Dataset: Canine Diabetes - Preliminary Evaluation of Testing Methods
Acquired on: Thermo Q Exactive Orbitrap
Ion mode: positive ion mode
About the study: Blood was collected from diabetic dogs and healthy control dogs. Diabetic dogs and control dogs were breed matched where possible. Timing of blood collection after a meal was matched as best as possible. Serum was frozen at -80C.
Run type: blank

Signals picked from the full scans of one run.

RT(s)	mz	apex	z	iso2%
634	89.008	1.8e5	-	-
635	242.632	4.0e5	2	-
635	422.310	2.3e5	1	-
635	79.018	2.1e5	-	-
635	405.283	3.6e5	1	-
635	387.273	3.6e5	1	-
635	222.119	1.7e5	2	-
635	102.142	7.3e4	-	-
636	90.008	9.1e4	-	-
636	213.148	8.0e4	-	-
636	174.999	6.5e4	-	-
636	84.064	3.0e5	-	-
636	82.537	3.0e5	-	-
636	235.130	8.9e4	-	-
637	82.019	1.2e5	-	-
637	79.018	2.3e5	-	-
637	209.153	1.8e5	-	-
637	83.517	2.3e5	-	-
637	89.008	1.9e5	-	-
638	95.044	2.8e5	-	-
638	90.008	7.9e4	-	-
638	82.537	2.7e5	-	-
638	102.007	3.1e5	-	-
638	73.532	1.5e5	-	-
638	601.188	9.3e4	1	-
639	155.143	1.9e5	-	-
639	91.504	2.7e5	-	-
639	79.018	1.9e5	-	-
640	82.537	3.0e5	-	-
640	83.517	2.3e5	-	-
640	102.065	6.9e4	-	-
640	214.179	1.7e5	-	-
640	73.532	1.4e5	-	-
640	245.164	7.1e4	-	-
640	181.122	6.8e4	-	-
640	236.161	2.2e5	-	-
641	95.044	2.9e5	-	-
641	89.008	1.9e5	-	-
641	102.061	3.2e5	-	-
642	210.185	3.9e5	1	-
642	131.552	1.2e5	-	-
642	250.177	9.2e4	-	-
642	102.006	3.2e5	-	-
642	82.537	2.9e5	-	-
643	73.532	1.6e5	-	-
643	232.190	9.5e4	-	-
643	79.018	1.7e5	-	-
643	563.375	7.2e4	-	-
643	559.424	7.4e4	-	-
644	558.420	2.3e5	-	-
644	73.532	1.5e5	-	-
644	88.509	9.7e4	-	-
644	541.393	7.4e4	-	-
645	227.163	1.3e5	-	-
645	82.537	2.7e5	-	-
645	79.018	2.1e5	-	-
645	73.532	1.6e5	-	-
645	84.064	3.4e5	-	-
645	92.522	3.1e5	-	-
645	89.008	2.0e5	-	-
646	83.517	2.1e5	-	-
646	151.111	8.8e4	-	-
647	82.019	1.2e5	-	-
647	82.537	2.7e5	-	-
647	101.925	9.7e4	-	-
647	77.998	8.9e4	-	-
647	327.140	7.0e4	-	-
648	89.008	2.0e5	-	-
648	102.141	9.5e4	-	-
648	89.008	1.8e5	-	-
649	82.518	8.9e4	-	-
649	92.522	3.3e5	-	-
649	88.076	2.7e5	-	-
649	99.014	1.7e5	-	-
650	79.018	1.8e5	-	-
650	102.006	2.8e5	-	-
650	467.094	6.9e4	-	-
650	82.537	2.8e5	-	-
650	83.517	2.2e5	-	-
650	73.532	1.5e5	-	-
651	89.008	1.9e5	-	-
651	268.224	7.1e4	-	-
652	88.076	2.3e5	-	-
652	211.169	8.4e4	-	-
652	89.008	1.9e5	-	-
652	251.161	7.3e4	-	-
653	82.537	2.7e5	-	-
653	73.532	1.5e5	-	-
653	202.216	1.3e5	-	-
653	102.142	8.5e4	-	-
653	101.925	7.0e4	-	-
653	79.018	1.8e5	-	-
653	467.094	7.1e4	-	-
653	101.927	6.7e4	-	-
654	82.537	2.4e5	-	-
654	89.008	2.2e5	-	-
654	114.558	7.9e4	-	-
654	262.112	6.7e4	-	-
654	124.543	2.6e5	-	-
654	95.044	3.0e5	-	-
655	261.109	3.9e5	-	-
655	163.075	8.9e4	-	-
655	239.127	7.3e4	-	-
655	83.517	2.3e5	-	-
656	139.111	1.3e5	-	-
656	102.007	2.9e5	-	-
656	207.135	6.7e4	-	-
656	183.138	1.1e5	-	-
656	214.600	6.6e4	-	-
657	348.273	2.5e5	1	-
657	235.113	2.2e5	2	-
657	213.600	1.4e5	2	-
657	163.111	1.2e5	-	-
657	141.071	1.0e5	-	-
657	410.220	9.7e4	-	-
657	236.111	8.9e4	2	-
657	234.113	9.8e4	2	-
657	218.138	7.0e4	-	-
658	82.537	2.8e5	-	-
658	95.044	2.7e5	-	-
658	88.076	2.7e5	-	-
658	89.008	2.1e5	-	-
658	366.284	1.8e5	-	-
658	387.273	1.4e5	-	-
658	371.240	1.3e5	-	-
658	349.257	8.5e4	-	-
658	117.028	6.6e4	-	-
658	73.532	1.7e5	-	-
658	82.518	7.9e4	-	-
659	82.537	2.8e5	-	-
659	91.504	3.9e5	-	-
659	83.517	2.1e5	-	-
659	213.148	8.4e4	-	-
659	90.008	8.0e4	-	-
659	231.158	9.0e4	-	-
659	176.083	7.2e4	-	-
660	102.141	1.0e5	-	-
660	82.537	2.6e5	-	-
660	327.140	1.1e5	-	-
660	101.925	9.7e4	-	-
661	102.061	2.7e5	-	-
661	73.532	1.6e5	-	-
661	89.008	2.3e5	-	-
662	82.537	2.6e5	-	-
662	102.007	3.0e5	-	-
662	83.517	1.9e5	-	-
662	239.127	2.0e5	1	-
662	163.075	1.1e5	-	-
662	73.532	1.7e5	-	-
663	91.504	3.9e5	-	-
663	222.119	3.4e5	2	-
663	163.039	1.6e5	-	-
663	195.064	6.7e4	-	-
663	123.545	1.0e5	-	-
663	101.925	7.2e4	-	-
664	197.625	8.8e4	2	-
664	88.509	8.1e4	-	-
664	213.600	1.7e5	2	-
664	406.287	1.4e5	1	-
664	348.273	3.8e5	1	-
664	284.960	2.6e5	-	-
664	286.957	2.5e5	-	-
664	185.117	2.1e5	-	-
664	235.113	2.0e5	2	-
664	350.220	1.0e5	-	-
664	234.113	9.7e4	-	-
664	410.220	8.2e4	-	-
664	288.954	7.6e4	-	-
664	327.140	1.4e5	1	-
664	214.600	1.0e5	-	-
664	236.111	6.5e4	2	-
664	387.273	1.3e5	-	-
665	79.018	1.8e5	-	-
665	195.174	2.9e5	1	-
665	199.169	1.9e5	1	-
665	181.158	8.4e4	-	-
665	235.166	8.1e4	-	-
665	84.058	6.8e4	-	-
665	91.504	3.8e5	-	-
665	177.163	1.2e5	-	-
665	599.435	6.7e4	-	-
665	82.537	2.7e5	-	-
665	616.462	2.0e5	1	-
665	242.632	7.6e4	-	-
665	621.416	7.0e4	-	-
666	73.532	1.5e5	-	-
666	129.555	7.4e4	-	-
666	90.008	7.9e4	-	-
666	82.537	2.4e5	-	-
666	89.008	2.6e5	-	-
667	91.504	3.7e5	-	-
667	95.044	2.9e5	-	-
667	83.517	2.0e5	-	-
667	73.532	1.6e5	-	-
667	88.509	8.1e4	-	-
667	89.008	2.6e5	-	-
668	163.111	3.0e5	1	-
668	82.537	2.7e5	-	-
668	88.509	7.7e4	-	-
668	88.076	2.6e5	-	-
668	172.169	1.1e5	-	-
668	91.504	4.1e5	-	-
669	95.044	3.2e5	-	-
669	102.061	3.1e5	-	-
669	83.517	2.2e5	-	-
669	181.540	7.7e4	-	-
669	82.537	2.7e5	-	-
669	181.040	3.1e5	-	-
669	79.018	1.6e5	-	-
669	89.008	2.4e5	-	-
669	82.019	1.2e5	-	-
669	223.063	1.1e5	-	-
670	157.122	2.3e5	-	-
670	73.532	1.6e5	-	-
670	102.142	7.8e4	-	-
670	91.504	4.2e5	-	-
671	82.537	2.5e5	-	-
671	155.106	2.4e5	1	-
672	83.517	2.3e5	-	-
672	102.006	2.9e5	-	-
672	183.138	1.5e5	-	-
673	102.141	8.2e4	-	-
673	101.928	6.6e4	-	-
674	79.018	1.7e5	-	-
674	92.503	7.2e4	-	-
674	89.008	2.5e5	-	-
674	83.517	2.2e5	-	-
674	111.055	6.6e4	-	-
675	73.532	1.6e5	-	-
675	91.504	4.9e5	-	-
675	102.063	2.3e5	-	-
675	185.153	1.2e5	-	-
675	92.503	7.5e4	-	-
676	215.164	3.9e5	1	-
676	197.153	1.8e5	1	-
676	168.085	1.8e5	-	-
676	73.532	1.7e5	-	-
676	269.191	7.9e4	-	-
677	111.055	7.6e4	-	-
677	79.018	1.6e5	-	-
677	91.504	4.8e5	-	-
677	83.517	1.9e5	-	-
677	82.537	2.5e5	-	-
677	90.008	8.4e4	-	-
677	88.509	7.9e4	-	-
677	95.044	2.2e5	-	-
677	201.112	8.2e4	-	-
677	82.518	7.6e4	-	-
678	268.187	4.5e5	-	-
678	73.532	1.4e5	-	-
678	102.063	2.2e5	-	-
678	82.022	5.1e5	-	-
679	95.044	2.8e5	-	-
679	73.532	1.4e5	-	-
679	259.237	1.2e5	-	-
679	109.101	8.0e4	-	-
679	83.517	1.8e5	-	-
680	95.045	2.1e5	-	-
680	82.537	2.5e5	-	-
680	79.018	1.7e5	-	-
680	273.253	2.5e5	1	-
680	230.201	1.4e5	-	-
680	175.148	8.4e4	-	-
680	84.058	7.7e4	-	-
680	154.088	8.1e4	-	-
680	89.008	2.4e5	-	-
680	211.169	2.4e5	-	-
680	175.103	9.4e4	-	-
681	193.158	1.7e5	-	-
681	88.076	2.7e5	-	-
681	229.179	1.1e5	-	-
681	195.114	8.6e4	2	-
681	84.064	4.4e5	-	-
681	266.151	1.9e5	-	-
681	83.517	1.7e5	-	-
681	88.509	9.8e4	-	-
681	174.601	4.6e5	-	-
681	92.522	2.6e5	-	-
681	225.195	2.5e5	1	-
681	73.532	1.6e5	-	-
682	89.008	2.8e5	-	-
682	79.018	1.7e5	-	-
682	110.989	7.4e4	-	-
683	91.504	4.7e5	-	-
683	163.093	1.6e5	2	-
683	84.057	7.1e4	-	-
683	313.236	6.8e4	-	-
683	331.247	2.4e5	1	-
683	205.614	7.6e4	-	-
684	83.517	2.0e5	-	-
684	183.606	7.0e4	-	-
684	113.070	6.9e4	-	-
684	92.522	2.5e5	-	-
684	82.019	1.1e5	-	-
684	181.122	8.9e4	-	-
684	134.530	6.6e4	-	-
684	82.537	2.4e5	-	-
685	99.014	1.6e5	-	-
685	82.022	4.8e5	-	-
685	83.517	1.7e5	-	-
685	376.201	3.1e5	1	-
685	95.044	2.1e5	-	-
685	91.504	4.9e5	-	-
685	166.086	1.1e5	-	-
686	92.503	8.7e4	-	-
686	171.137	2.3e5	1	-
686	317.195	8.9e4	-	-
686	92.522	2.7e5	-	-
686	83.517	2.0e5	-	-
686	73.532	1.6e5	-	-
686	342.101	1.1e5	-	-
686	132.542	7.2e4	-	-
687	674.504	1.6e5	1	-
687	89.008	2.8e5	-	-
687	99.014	1.5e5	-	-
687	279.646	6.7e4	-	-
687	424.326	3.1e5	-	-
687	79.018	1.5e5	-	-
688	83.517	2.0e5	-	-
688	407.299	1.1e5	1	-
688	82.537	2.2e5	-	-
688	73.532	1.4e5	-	-
688	102.141	1.2e5	-	-
688	77.998	9.6e4	-	-
689	102.061	2.9e5	-	-
689	429.281	1.2e5	-	-
689	111.053	9.7e4	-	-
689	101.928	8.4e4	-	-
689	95.044	2.6e5	-	-
689	92.522	2.5e5	-	-
689	73.532	1.7e5	-	-
689	172.169	8.4e4	-	-
689	425.329	6.7e4	-	-
689	89.008	3.0e5	-	-
689	82.537	2.4e5	-	-
690	88.509	8.8e4	-	-
690	183.091	7.6e4	-	-
690	227.163	9.1e4	-	-
690	88.076	2.7e5	-	-
690	102.007	2.6e5	-	-
690	245.174	1.0e5	-	-
690	255.156	7.1e4	-	-
691	101.925	1.2e5	-	-
691	73.532	1.4e5	-	-
691	92.503	7.0e4	-	-
691	343.295	6.7e4	-	-
691	195.137	9.5e4	-	-
691	102.143	7.4e4	-	-
691	213.148	7.4e4	-	-
692	89.008	3.2e5	-	-
692	82.022	5.0e5	-	-
692	151.075	3.4e5	-	-
692	73.532	1.6e5	-	-
692	90.008	1.0e5	-	-
692	92.503	8.4e4	-	-
692	95.044	2.6e5	-	-
693	197.153	1.3e5	-	-
693	110.989	9.3e4	-	-
693	293.108	7.9e4	-	-
693	262.177	1.2e5	-	-
693	111.055	7.6e4	-	-
693	169.158	3.5e5	1	-
693	272.221	8.9e4	-	-
693	240.195	7.1e4	-	-
694	89.008	3.1e5	-	-
694	111.051	9.6e4	-	-
695	127.111	8.8e4	-	-
695	82.537	2.4e5	-	-
696	92.503	9.5e4	-	-
696	83.517	1.8e5	-	-
696	137.132	1.3e5	-	-
696	89.008	3.0e5	-	-
696	92.522	2.6e5	-	-
696	73.532	1.5e5	-	-
697	82.022	4.9e5	-	-
697	95.044	2.7e5	-	-
697	102.006	2.6e5	-	-
697	83.517	1.8e5	-	-
698	348.273	2.4e5	1	-
698	169.122	2.1e5	-	-
698	369.193	7.9e4	-	-
698	88.076	2.6e5	-	-
699	82.022	4.6e5	-	-
699	83.517	1.6e5	-	-
699	214.600	1.5e5	2	-
699	185.100	9.1e4	-	-
699	88.509	8.4e4	-	-
699	197.625	8.3e4	-	-
699	213.600	1.4e5	2	-
699	255.158	1.0e5	-	-
699	89.008	3.1e5	-	-
699	84.058	6.6e4	-	-
699	354.232	2.6e5	1	-
699	185.116	1.3e5	-	-
699	215.598	6.6e4	-	-
699	226.127	3.5e5	2	-
699	206.116	3.3e5	2	-
699	82.537	2.4e5	-	-
699	213.101	7.8e4	-	-
699	387.166	7.5e4	-	-
